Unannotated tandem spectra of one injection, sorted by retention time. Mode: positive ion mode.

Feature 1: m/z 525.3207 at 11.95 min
50.9370|18
76.9528|17
113.0574|21
135.1142|21
171.0770|16
182.8963|16
189.0798|17
208.9511|18
216.9290|17
226.9436|18
250.8013|20
265.9618|15
284.2746|16
321.8647|21
348.9541|17
409.0555|15
417.1593|16
439.1370|17
443.1528|17
455.3017|14
456.3251|16
463.4718|21
480.5058|17
480.5516|24
481.3566|17
510.9571|18
521.9077|17
522.3395|15
522.5942|100
522.8126|23
523.2266|23
523.2797|15
523.5999|32

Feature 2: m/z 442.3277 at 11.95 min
143.9521|80
185.1093|61
262.2168|70
263.2174|61
305.1749|58
310.1968|83
311.2841|59
319.0368|58
399.2429|78
403.2896|69
407.1906|89
426.2128|72
426.3525|56
439.2582|100
440.2300|64
440.3010|56
440.3302|55

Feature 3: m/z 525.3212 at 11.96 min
169.1671|16
179.0608|16
183.1412|14
184.8820|16
189.0551|13
226.9521|30
227.2014|15
298.1737|21
320.1962|15
326.9171|17
342.1894|17
363.1782|14
368.2691|19
399.1965|15
401.9343|15
460.3587|16
463.2618|14
465.7231|15
471.8443|15
473.0206|14
477.2794|16
477.9403|14
480.5238|20
480.5667|15
490.2936|14
514.3400|15
518.3274|19
518.8303|19
521.7984|15
522.3249|14
522.5983|100
523.2613|19
523.3153|30
523.4358|22
523.5132|14
523.6020|65

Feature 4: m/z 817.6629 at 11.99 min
103.0743|7
136.1126|12
137.0101|7
172.0384|7
198.9697|5
213.0285|6
218.9200|6
226.9483|16
256.9731|5
265.9582|7
270.9761|6
294.9426|5
336.9865|5
362.9391|7
364.1795|5
406.7285|7
421.9676|6
435.2924|6
451.4204|6
457.0346|5
461.1270|5
474.9737|5
498.9081|6
502.8264|6
583.9073|9
610.1081|7
611.0447|5
614.9785|7
615.2050|5
632.8834|6
656.1015|5
683.6547|5
710.3804|6
811.1880|7
814.8301|5
815.5135|100

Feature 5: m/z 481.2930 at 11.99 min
149.0231|25
184.1953|20
199.0988|34
209.0342|22
227.2012|24
233.9259|20
256.2689|23
289.0813|20
314.9062|25
347.1682|24
364.8291|22
375.2003|20
393.2044|20
393.9385|21
411.2308|21
427.3097|22
441.2972|100
442.2952|31
478.1878|23
478.2922|20
479.2445|20
479.3196|28
479.3813|21

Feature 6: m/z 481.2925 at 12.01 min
115.8778|16
142.1270|12
159.0623|19
217.0901|12
239.2324|13
251.8010|13
256.2633|35
270.1442|15
280.9799|13
284.2954|14
291.2302|14
294.1779|13
297.1646|14
310.8980|12
348.0811|14
351.1577|12
359.1326|14
362.2196|11
372.9342|19
375.2045|16
409.1882|13
413.1904|16
418.8676|12
427.3060|13
441.2968|100
442.2906|12
446.2574|17
449.2592|11
456.7246|14
464.7189|11
477.2490|14
478.2274|11
479.2448|25
479.4464|14

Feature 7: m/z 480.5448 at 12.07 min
158.9618|22
166.0119|19
169.1359|23
173.0397|21
201.0717|19
216.1003|25
228.2311|34
256.2661|29
257.2604|16
259.1306|22
262.1306|22
262.2530|19
267.1830|18
273.2300|20
281.0098|25
285.2951|16
301.0872|18
304.8342|20
311.0908|18
313.1048|20
326.3381|17
343.1358|18
356.1224|21
366.7128|28
395.1204|25
411.2068|18
413.3560|22
433.3564|19
441.3025|100
443.3242|25
450.7531|19
477.2896|32
477.3705|18
478.1526|20
478.2054|21
478.3368|20

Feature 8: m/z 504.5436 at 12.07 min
127.0378|19
129.9902|19
133.0866|16
143.0630|17
163.9801|19
218.9113|17
228.9500|18
230.9836|17
256.2625|15
259.9543|20
265.1252|18
265.9746|29
280.9231|15
300.9802|19
312.9077|30
337.9992|16
346.3459|20
377.2497|17
377.7445|18
381.1899|16
392.8693|18
401.9200|16
417.7647|17
433.1948|16
437.1834|15
437.2351|97
439.3765|18
441.3241|15
463.8271|19
495.5322|19
501.3196|37
501.3849|19
502.4928|100
502.8490|16

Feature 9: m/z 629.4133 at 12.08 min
108.0804|52
122.0926|50
133.0840|46
216.9228|64
226.9550|46
254.0755|48
274.0589|49
285.1366|48
292.9160|54
299.1908|61
325.2206|58
336.1466|48
342.3690|49
384.1432|49
427.3132|56
455.8905|50
465.2026|44
507.3642|44
526.9545|68
544.2531|51
547.3766|54
573.4539|55
611.2971|48
614.9969|48
617.4213|46
621.3832|43
626.8307|45
627.3672|100

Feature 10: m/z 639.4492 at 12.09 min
90.9746|36
121.0988|38
132.9854|46
160.9671|34
165.0133|37
225.0080|34
226.9520|34
227.9542|31
232.9953|43
255.2280|29
297.1433|34
311.2973|33
312.3103|28
319.1888|34
337.1431|35
368.1499|33
393.1953|33
433.9272|29
439.6780|31
465.2369|34
498.9029|31
520.0942|28
525.3572|39
537.2853|28
548.6668|32
569.3287|100
583.3298|34
591.3003|29
601.0399|33
619.5743|30
635.4127|31
636.2882|28
636.5165|34
636.6667|35
637.6313|37
637.8373|28

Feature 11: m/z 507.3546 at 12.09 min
135.0028|12
143.0484|15
183.1381|11
184.1086|12
186.0873|15
188.0657|12
240.2669|12
243.1136|13
265.9546|11
269.9539|15
284.2906|13
287.1458|11
304.9656|13
344.3266|12
373.1754|11
401.2334|11
436.4840|13
437.2346|27
438.2357|21
439.2348|12
464.2419|14
468.2415|12
469.3917|11
481.2636|11
504.3113|11
504.5114|100
505.1930|11
505.3160|21
505.5172|33

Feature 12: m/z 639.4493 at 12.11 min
121.0659|36
134.9982|43
160.9797|46
197.9772|30
226.9501|38
235.9627|44
243.1125|28
261.1228|30
284.2604|30
300.9886|32
309.9893|30
310.9745|31
312.2107|48
314.2918|29
333.1730|36
357.9639|33
362.9234|28
363.9247|30
401.4567|39
419.2455|41
432.9415|32
438.2833|34
452.7228|34
525.7541|33
525.8362|37
549.0817|31
554.3016|38
554.3812|35
569.3202|100
594.4052|34
602.2795|30
618.4111|30
636.5216|37
637.4167|57
637.5413|34
637.5893|29

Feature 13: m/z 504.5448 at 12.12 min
112.0482|15
155.0625|16
165.7937|14
184.8843|17
193.0007|15
198.1144|17
231.0799|16
242.2788|14
265.9741|17
281.1727|19
286.0074|14
292.0654|16
295.0721|16
298.0218|16
309.1877|17
327.1862|17
339.9033|19
341.9863|17
355.7239|17
359.1808|16
359.2099|17
372.6721|18
379.9821|19
391.2377|19
437.2328|84
439.2735|15
454.5280|19
471.2514|16
480.7357|20
488.3473|16
495.3719|19
501.3276|14
502.3336|21
502.3708|17
502.4950|100

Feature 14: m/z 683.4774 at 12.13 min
122.0927|36
133.0841|42
190.1616|41
201.7944|40
226.9473|57
227.8132|42
235.2299|35
271.0078|35
325.0774|59
340.3512|36
362.9268|34
369.0860|38
377.9761|31
381.1468|46
383.1342|35
412.1793|38
415.8632|40
417.0650|37
420.8972|32
441.3110|33
480.8756|38
551.3829|34
562.3267|37
563.8185|39
613.3382|73
614.3431|34
617.6003|42
619.5271|35
639.8895|39
647.7801|35
657.4370|56
680.3600|59
681.2737|43
681.4174|100
681.4814|42
681.5369|55

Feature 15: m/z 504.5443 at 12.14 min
80.0640|11
129.9877|12
155.1394|13
184.8817|15
200.0993|12
202.9973|18
265.9613|12
266.0976|12
270.1438|15
283.1012|14
283.1748|12
284.1130|12
300.9784|12
301.2111|13
311.7014|18
334.3254|14
361.1028|14
366.8800|12
371.1606|15
395.8519|11
421.2115|12
437.2353|100
439.2612|12
458.2686|13
472.0251|15
485.5641|13
496.3823|12
501.2346|13
502.3179|21
502.4958|32
503.0135|13

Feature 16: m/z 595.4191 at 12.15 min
134.0890|47
137.1427|44
137.8332|45
158.9656|49
171.0662|57
182.7829|41
189.0848|40
214.1099|54
226.9489|77
247.8288|43
265.9603|49
271.1551|51
283.1078|42
288.1953|47
294.9392|40
333.9579|47
362.9183|70
397.1670|43
420.3788|46
442.3061|40
484.3064|50
498.8970|41
509.2791|52
515.3998|47
524.3045|42
525.2882|100
526.3049|79
527.3019|56
529.0302|41
547.2838|48
579.4155|45
592.3486|55
592.4291|46
593.3322|50
593.3623|85
593.5072|54

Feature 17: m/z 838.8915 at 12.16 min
115.8776|8
158.9630|21
200.1950|7
226.9510|100
232.0761|7
237.1194|7
256.9123|7
262.8070|8
265.9644|7
270.9788|9
294.9355|7
295.9379|7
298.1354|7
362.9286|35
378.0185|7
428.0375|8
430.9045|8
528.8604|7
565.9794|7
566.8915|27
567.8908|11
633.0980|7
634.8730|21
650.8876|7
660.0256|7
700.5020|11
702.8654|26
711.3757|8
712.3790|7
757.5083|8
772.4843|21
772.8520|8
802.1009|7
825.0726|7
834.4971|8
836.6143|8

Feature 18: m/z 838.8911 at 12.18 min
94.0788|9
124.0150|11
135.1209|10
158.9648|14
226.9504|100
228.9568|9
253.8696|7
257.1038|8
265.9548|9
270.9783|8
283.2619|9
294.9424|18
330.2454|8
362.9232|9
404.9247|9
408.1057|7
430.9187|17
437.8738|7
447.8974|9
480.9760|7
498.9010|8
507.1854|7
566.1311|8
566.8926|43
573.5449|8
634.3254|8
634.8841|26
641.0577|8
667.8902|8
702.8643|36
703.0375|7
704.8569|9
771.4751|18
771.8737|14
773.4775|7
834.6445|10

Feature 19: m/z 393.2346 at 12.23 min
87.8796|62
112.1136|51
146.1010|46
158.9591|66
176.1017|47
203.1447|49
209.0427|45
226.9522|100
249.1587|55
281.1762|44
321.1684|48
331.1716|55
347.3386|42
376.1448|48
391.1842|45
391.2212|54
391.2851|55

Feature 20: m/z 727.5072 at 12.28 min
122.0969|61
123.0928|12
124.0594|10
135.0215|17
177.1118|11
216.9258|9
226.9460|9
246.1715|11
265.9587|9
281.1231|10
354.9668|10
389.0964|10
401.9438|20
415.1740|10
441.3657|10
456.2949|10
458.8953|11
468.7848|10
498.9037|9
519.6323|10
561.6904|11
589.3093|10
590.7736|10
606.8396|12
613.4348|12
650.5585|10
657.3615|14
673.3262|9
685.4373|100
686.4363|45
686.7170|11
693.3754|13
701.9201|10
705.9901|16
723.4092|9
725.7763|11

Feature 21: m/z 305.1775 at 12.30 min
97.9641|49
129.9854|36
211.8281|38
219.2673|50
233.7491|39
237.0030|42
239.1488|43
256.2621|42
277.1604|36
280.1661|41
296.1838|35
303.0404|35
303.0959|100
303.1520|68
303.2032|36

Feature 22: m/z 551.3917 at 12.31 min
156.0849|20
157.1057|15
161.8163|23
175.0339|16
186.0854|36
189.0191|16
226.9491|33
246.1029|20
254.2817|17
266.2760|14
270.2755|29
283.2619|34
298.3415|15
311.3008|19
366.1866|14
425.2142|19
456.2220|14
456.4983|18
457.3063|19
476.2878|16
481.2604|100
483.3304|19
492.5463|16
501.0339|15
508.5392|15
509.5445|17
537.3316|17
547.8330|21
548.2568|16
548.3221|17
548.3547|16
548.5551|14
549.3674|14
549.4391|20

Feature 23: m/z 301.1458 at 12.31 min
76.9945|56
86.0097|51
115.9890|56
133.0749|45
141.0873|52
184.8870|52
185.1170|48
188.9863|47
189.1067|44
211.1073|51
216.7556|65
232.9579|41
278.1185|49
283.1710|40
298.3484|43
299.0705|91
299.1143|52
299.1783|100

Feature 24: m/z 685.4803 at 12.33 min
123.1170|4
128.9531|4
133.9830|6
190.0875|5
215.0863|5
221.0918|5
225.0409|5
226.9527|17
241.1776|4
262.1208|5
281.0599|5
283.0408|5
297.2805|4
329.2516|4
355.0662|7
403.0249|6
429.3145|5
431.0909|5
433.7326|4
477.3262|5
485.4323|5
505.2781|5
596.2548|5
598.5209|4
606.3684|5
616.1620|5
617.5209|4
627.5484|4
628.7451|4
648.1089|4
673.8831|4
681.4344|4
682.3819|5
682.4446|5
683.4338|100
683.6434|5

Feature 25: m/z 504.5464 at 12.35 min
122.0929|18
129.9970|22
133.0866|19
134.9037|23
135.1141|19
158.9669|22
188.1070|25
226.9465|32
243.1161|20
265.9661|34
303.1033|19
314.1443|23
349.3219|17
364.8407|18
369.2356|18
375.3508|31
381.1900|31
405.1213|20
437.2379|100
438.2281|17
439.2534|22
440.7429|19
457.3079|20
462.8592|22
468.3070|21
497.2566|17
497.4873|19
500.9279|19
501.3599|18
501.5115|19
502.3520|20
502.5255|17

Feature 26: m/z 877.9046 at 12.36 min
106.9542|6
108.9926|5
112.9199|7
123.1151|7
139.1282|7
149.1884|7
192.0156|5
213.1100|6
213.1477|6
217.1051|100
218.1064|18
226.9514|19
255.2317|6
265.9566|8
270.9864|7
271.0736|6
271.1391|6
290.9653|6
294.9427|5
362.9279|5
373.9529|5
521.4256|6
537.9229|5
541.3895|5
576.8905|5
605.8846|7
606.8987|5
610.9245|6
741.8818|6
742.4443|6
813.7065|7
815.5049|9
833.2805|7
861.5231|5
875.5175|10
875.7839|6

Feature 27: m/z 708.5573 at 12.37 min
135.0055|2
183.9603|2
198.8348|2
219.1230|2
248.7474|2
253.0744|2
265.9612|6
279.2312|2
290.0934|3
295.1508|2
306.1900|2
311.2904|2
383.1438|9
388.8427|2
426.0846|2
439.2050|21
440.2067|9
447.9309|2
494.5685|2
495.2664|100
496.2696|39
497.2711|4
547.8286|2
551.3278|43
552.3336|33
607.3913|14
608.3954|9
609.6310|2
622.7283|3
663.4539|92
664.4565|57
665.4590|18
666.4627|6
705.1304|3
706.1246|3
706.5120|3

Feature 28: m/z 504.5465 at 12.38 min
127.1453|54
134.0130|49
135.0006|47
149.0569|62
195.1183|52
202.0714|48
213.1096|63
226.9552|58
255.1550|57
256.2743|53
265.9653|56
268.9645|54
304.9727|52
319.1356|70
322.2996|49
333.1042|49
341.2032|67
354.9514|65
359.2090|48
371.8700|54
411.2749|48
421.2237|73
437.2369|71
438.2315|48
438.2651|57
457.2740|100
459.2241|53
464.0364|49
486.3358|48
501.0742|57
501.2702|51
501.3716|57
501.4175|67
501.4528|48
502.4245|53

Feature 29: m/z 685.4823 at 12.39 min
664.4615|18
683.4333|100

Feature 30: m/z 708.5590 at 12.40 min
307.1126|2
383.1373|5
384.1459|2
439.2049|22
440.2064|5
495.2668|100
496.2693|28
497.2752|8
551.3303|56
552.3328|27
553.3384|3
607.3906|24
608.3956|4
609.3918|5
663.4557|70
664.4567|37
665.4605|7
666.4562|3

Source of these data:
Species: Pseudomonas
Instrument: maXis
Preparation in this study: Bacterial cultures extracted with ethyl acetate or methanol; LC-MS on a maXis qTOF.
Extract: ethyl acetate
Study: Pseudomonas Isolates HumanLung CF
